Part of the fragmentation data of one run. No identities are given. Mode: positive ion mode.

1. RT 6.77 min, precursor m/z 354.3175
MZ: 95.018; 101.046; 117.069; 147.083; 178.126; 230.145; 267.261; 271.904; 331.303; 354.315
Abund: 11; 11; 14; 13; 14; 13; 12; 11; 93; 100

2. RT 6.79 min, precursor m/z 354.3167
MZ: 111.061; 112.058; 135.086; 222.050; 236.883; 313.247; 331.298; 332.318; 350.299; 354.315
Abund: 27; 17; 17; 16; 21; 22; 67; 35; 23; 100

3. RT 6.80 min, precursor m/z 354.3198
MZ: 121.068; 131.095; 240.077; 245.230; 295.194; 313.285; 331.261; 331.304; 332.311; 333.307
Abund: 21; 15; 15; 18; 22; 29; 18; 100; 21; 14

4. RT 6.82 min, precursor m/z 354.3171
MZ: 111.111; 117.077; 165.117; 222.058; 236.129; 295.288; 313.289; 331.301; 332.307; 354.318
Abund: 10; 11; 10; 11; 9; 8; 23; 100; 21; 57

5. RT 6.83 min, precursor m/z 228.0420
MZ: 228.044
Abund: 100

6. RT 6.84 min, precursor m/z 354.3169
MZ: 99.061; 117.074; 131.090; 145.099; 263.239; 313.288; 331.303; 332.302; 333.311; 354.315
Abund: 9; 9; 12; 9; 10; 19; 100; 56; 16; 74

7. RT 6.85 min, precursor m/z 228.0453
MZ: 123.470; 163.667; 228.043
Abund: 4; 4; 100

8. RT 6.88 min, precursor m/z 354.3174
MZ: 97.098; 117.077; 121.067; 187.144; 216.912; 313.291; 331.300; 332.301; 333.298; 354.321
Abund: 9; 21; 14; 9; 9; 17; 100; 35; 16; 57

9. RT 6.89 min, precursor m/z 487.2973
MZ: 263.047; 264.051; 319.109; 320.099; 375.171; 376.174; 431.169; 431.237; 432.236; 487.301
Abund: 20; 12; 32; 9; 100; 18; 6; 68; 26; 86

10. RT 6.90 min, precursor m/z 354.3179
MZ: 111.121; 113.083; 130.970; 143.095; 222.050; 313.291; 331.196; 331.301; 332.304; 354.320
Abund: 17; 16; 16; 12; 12; 20; 12; 34; 32; 100

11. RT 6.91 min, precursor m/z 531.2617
MZ: 294.920; 320.124; 347.167; 375.131; 471.035; 487.289; 488.318; 515.189; 516.234; 531.264
Abund: 19; 11; 9; 9; 9; 8; 9; 11; 9; 100

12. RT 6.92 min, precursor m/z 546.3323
MZ: 263.046; 264.052; 319.111; 320.093; 375.167; 376.170; 431.229; 432.226; 487.295; 488.316
Abund: 29; 21; 51; 16; 70; 14; 78; 21; 100; 17

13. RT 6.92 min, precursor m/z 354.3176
MZ: 99.060; 153.091; 157.104; 195.156; 230.142; 231.117; 331.304; 332.306; 333.292; 354.321
Abund: 15; 20; 18; 16; 18; 15; 100; 29; 15; 96

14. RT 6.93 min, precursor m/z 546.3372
MZ: 243.078; 263.048; 319.075; 319.113; 375.176; 431.193; 431.247; 487.280; 488.304; 509.277
Abund: 31; 56; 39; 20; 100; 21; 32; 80; 27; 32

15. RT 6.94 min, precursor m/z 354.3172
MZ: 127.099; 143.034; 147.080; 295.272; 313.293; 314.302; 331.270; 331.302; 332.312; 354.320
Abund: 8; 10; 7; 14; 17; 12; 22; 100; 21; 86

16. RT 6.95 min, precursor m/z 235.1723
MZ: 179.107; 235.175
Abund: 34; 100

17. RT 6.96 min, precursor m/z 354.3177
MZ: 85.032; 98.051; 99.058; 313.293; 314.287; 331.260; 331.302; 332.306; 352.312; 354.320
Abund: 13; 19; 25; 38; 13; 15; 94; 55; 15; 100

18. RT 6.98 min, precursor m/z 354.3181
MZ: 75.028; 95.013; 98.107; 101.037; 107.051; 313.293; 315.293; 331.301; 332.306; 354.322
Abund: 14; 13; 12; 12; 13; 43; 15; 66; 18; 100

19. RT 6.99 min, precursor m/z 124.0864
MZ: 108.150; 124.086
Abund: 12; 100

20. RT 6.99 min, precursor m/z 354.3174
MZ: 129.071; 143.131; 253.304; 313.245; 313.280; 331.305; 332.305; 333.295; 352.331; 354.314
Abund: 7; 7; 10; 11; 13; 100; 28; 10; 10; 79

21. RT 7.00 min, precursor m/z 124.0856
MZ: 98.939; 124.089
Abund: 9; 100

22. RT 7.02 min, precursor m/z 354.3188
MZ: 112.120; 125.118; 131.094; 149.142; 215.190; 313.291; 331.304; 332.300; 333.286; 354.318
Abund: 16; 14; 15; 16; 12; 16; 91; 20; 14; 100

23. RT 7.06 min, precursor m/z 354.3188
MZ: 80.944; 87.025; 99.063; 230.135; 313.302; 331.299; 332.303; 333.269; 349.306; 354.316
Abund: 9; 10; 11; 9; 33; 100; 41; 9; 9; 99

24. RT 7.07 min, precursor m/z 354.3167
MZ: 85.048; 99.061; 113.081; 195.212; 216.923; 286.258; 313.270; 331.305; 332.299; 354.317
Abund: 9; 10; 10; 6; 7; 8; 7; 100; 18; 37

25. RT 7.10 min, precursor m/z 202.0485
MZ: 87.039; 159.976; 202.048
Abund: 23; 9; 100

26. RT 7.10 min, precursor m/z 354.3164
MZ: 99.062; 107.052; 113.022; 245.043; 255.142; 313.294; 314.282; 331.300; 332.310; 354.316
Abund: 15; 11; 12; 10; 9; 14; 11; 100; 20; 79

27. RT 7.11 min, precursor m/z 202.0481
MZ: 156.979; 177.978; 202.050
Abund: 18; 15; 100

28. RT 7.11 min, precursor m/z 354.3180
MZ: 101.041; 121.071; 223.051; 230.137; 311.292; 313.283; 331.301; 332.301; 350.284; 354.318
Abund: 15; 8; 8; 12; 7; 17; 64; 14; 8; 100

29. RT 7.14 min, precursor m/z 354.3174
MZ: 90.963; 101.039; 118.075; 131.094; 153.165; 167.125; 270.134; 313.296; 331.301; 354.320
Abund: 10; 12; 10; 10; 9; 10; 10; 29; 100; 49

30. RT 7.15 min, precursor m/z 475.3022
MZ: 174.094; 175.094; 251.045; 307.100; 363.167; 364.159; 419.238; 420.230; 473.292; 475.297
Abund: 16; 21; 94; 18; 89; 37; 86; 37; 14; 100

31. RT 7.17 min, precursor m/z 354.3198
MZ: 97.100; 117.073; 140.091; 147.118; 155.110; 313.301; 317.216; 331.300; 332.304; 354.320
Abund: 9; 19; 9; 8; 16; 15; 8; 78; 12; 100

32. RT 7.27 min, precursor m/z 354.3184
MZ: 101.043; 145.103; 222.056; 293.255; 313.293; 314.295; 331.303; 332.307; 333.299; 354.319
Abund: 15; 12; 9; 10; 24; 10; 100; 24; 14; 56

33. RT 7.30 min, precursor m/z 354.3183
MZ: 77.003; 78.001; 107.051; 132.986; 147.083; 257.237; 313.293; 331.300; 332.309; 354.317
Abund: 7; 8; 10; 10; 7; 7; 36; 100; 38; 75

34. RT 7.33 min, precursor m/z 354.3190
MZ: 75.024; 113.080; 129.080; 313.229; 313.292; 314.295; 331.304; 332.297; 333.304; 354.322
Abund: 6; 11; 6; 6; 18; 9; 53; 9; 9; 100

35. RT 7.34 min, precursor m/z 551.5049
MZ: 95.085; 97.099; 277.002; 327.200; 344.966; 371.097; 392.845; 453.368; 549.370; 551.506
Abund: 26; 6; 5; 6; 5; 8; 7; 5; 8; 100

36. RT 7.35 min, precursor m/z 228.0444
MZ: 186.108; 228.046
Abund: 13; 100

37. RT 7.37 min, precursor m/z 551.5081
MZ: 89.059; 95.083; 123.098; 137.137; 281.221; 310.315; 359.863; 509.007; 549.469
Abund: 97; 65; 65; 100; 26; 47; 32; 50; 90

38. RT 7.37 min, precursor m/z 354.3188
MZ: 99.066; 117.072; 131.085; 149.108; 218.067; 313.295; 314.300; 331.303; 332.313; 354.316
Abund: 7; 7; 15; 7; 6; 13; 16; 100; 16; 44

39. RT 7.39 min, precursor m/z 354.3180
MZ: 87.026; 111.107; 117.075; 132.088; 219.184; 313.289; 331.302; 332.307; 349.323; 354.317
Abund: 8; 8; 10; 7; 8; 9; 100; 25; 9; 68

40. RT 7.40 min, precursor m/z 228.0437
MZ: 149.061; 158.971; 200.166; 226.139; 228.044
Abund: 10; 8; 4; 9; 100

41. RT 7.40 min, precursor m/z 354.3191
MZ: 95.013; 113.079; 131.081; 230.142; 254.293; 313.293; 331.251; 331.300; 332.303; 354.324
Abund: 10; 10; 9; 12; 9; 20; 13; 100; 11; 58

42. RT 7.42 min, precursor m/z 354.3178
MZ: 95.014; 97.050; 111.114; 129.074; 295.279; 313.288; 331.303; 332.269; 332.308; 354.319
Abund: 19; 14; 11; 10; 13; 14; 96; 11; 25; 100

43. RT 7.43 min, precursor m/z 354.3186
MZ: 93.038; 95.014; 117.077; 147.084; 313.294; 331.301; 332.306; 333.303; 336.041; 354.317
Abund: 14; 20; 7; 9; 14; 100; 40; 11; 9; 85

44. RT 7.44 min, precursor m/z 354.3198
MZ: 99.064; 100.061; 101.042; 117.070; 257.226; 313.284; 331.254; 331.303; 332.304; 354.319
Abund: 10; 16; 16; 11; 12; 21; 11; 100; 35; 71

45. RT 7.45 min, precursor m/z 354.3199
MZ: 99.062; 131.084; 189.113; 201.165; 247.197; 313.295; 331.303; 332.305; 333.304; 354.318
Abund: 6; 7; 6; 6; 6; 19; 90; 23; 11; 100

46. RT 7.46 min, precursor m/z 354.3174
MZ: 79.014; 111.118; 113.077; 131.088; 139.083; 313.291; 331.303; 332.307; 333.303; 354.318
Abund: 5; 6; 5; 15; 5; 26; 100; 34; 8; 86

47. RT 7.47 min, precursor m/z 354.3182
MZ: 97.047; 99.064; 122.064; 131.091; 313.290; 331.303; 332.301; 333.306; 349.307; 354.320
Abund: 7; 8; 5; 8; 16; 73; 24; 5; 5; 100

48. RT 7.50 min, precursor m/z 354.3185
MZ: 77.005; 95.018; 101.040; 106.071; 113.075; 127.094; 313.288; 331.302; 332.308; 354.322
Abund: 12; 13; 12; 10; 16; 10; 36; 100; 23; 48

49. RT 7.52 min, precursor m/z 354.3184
MZ: 99.063; 101.036; 117.071; 222.051; 311.285; 313.294; 331.304; 332.305; 334.296; 354.320
Abund: 29; 18; 15; 14; 14; 26; 100; 36; 16; 86

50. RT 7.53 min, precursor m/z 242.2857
MZ: 139.108
Abund: 100

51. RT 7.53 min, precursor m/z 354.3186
MZ: 113.060; 127.093; 133.085; 135.082; 145.108; 222.052; 239.216; 261.215; 331.305; 332.309
Abund: 7; 8; 9; 9; 10; 7; 9; 9; 100; 10

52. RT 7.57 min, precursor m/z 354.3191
MZ: 99.061; 131.087; 135.085; 147.078; 313.288; 331.244; 331.304; 332.306; 333.308; 354.315
Abund: 7; 12; 6; 10; 13; 6; 89; 28; 9; 100

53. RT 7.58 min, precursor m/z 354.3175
MZ: 117.070; 127.093; 151.089; 177.129; 313.298; 314.288; 331.303; 332.312; 349.323; 354.320
Abund: 8; 6; 7; 7; 10; 7; 72; 14; 8; 100

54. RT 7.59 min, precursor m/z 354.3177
MZ: 132.084; 147.083; 289.226; 295.282; 313.299; 323.941; 331.304; 332.310; 333.302; 354.323
Abund: 7; 14; 8; 10; 12; 9; 100; 24; 9; 51

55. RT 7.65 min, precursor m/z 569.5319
MZ: 117.073; 215.165; 295.145; 301.201; 317.250; 447.903; 553.526; 561.377; 566.532; 569.527
Abund: 17; 15; 14; 14; 13; 15; 19; 18; 19; 100

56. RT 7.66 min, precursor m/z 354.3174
MZ: 131.090; 135.082; 153.109; 313.273; 331.232; 331.300; 332.263; 332.305; 349.313; 354.317
Abund: 12; 16; 8; 8; 9; 100; 11; 14; 8; 57

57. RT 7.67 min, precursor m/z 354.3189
MZ: 101.044; 125.102; 167.117; 271.239; 313.294; 331.299; 332.306; 333.313; 349.318; 354.320
Abund: 10; 14; 10; 14; 14; 100; 29; 12; 10; 84

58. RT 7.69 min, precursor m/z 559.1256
MZ: 87.043; 141.091; 177.058; 225.064; 241.072; 285.131; 292.255; 358.089; 373.096; 559.130
Abund: 8; 13; 9; 8; 8; 10; 23; 10; 21; 100

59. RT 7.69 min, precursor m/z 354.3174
MZ: 117.076; 129.070; 131.092; 147.085; 183.142; 313.294; 331.303; 332.304; 349.315; 354.319
Abund: 22; 18; 17; 41; 16; 22; 100; 60; 17; 97

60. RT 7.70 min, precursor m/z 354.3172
MZ: 99.062; 113.076; 117.072; 147.084; 201.175; 313.294; 314.297; 331.303; 332.305; 354.316
Abund: 9; 10; 31; 16; 9; 43; 27; 97; 60; 100

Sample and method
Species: Staphylococcus aureus
MS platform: maXis
Sample: extract: ethyl acetate/methanol 50/50, SPE Oasis HLB; material: bacterial isolate extract; clinical group: atopic dermatitis
Dataset: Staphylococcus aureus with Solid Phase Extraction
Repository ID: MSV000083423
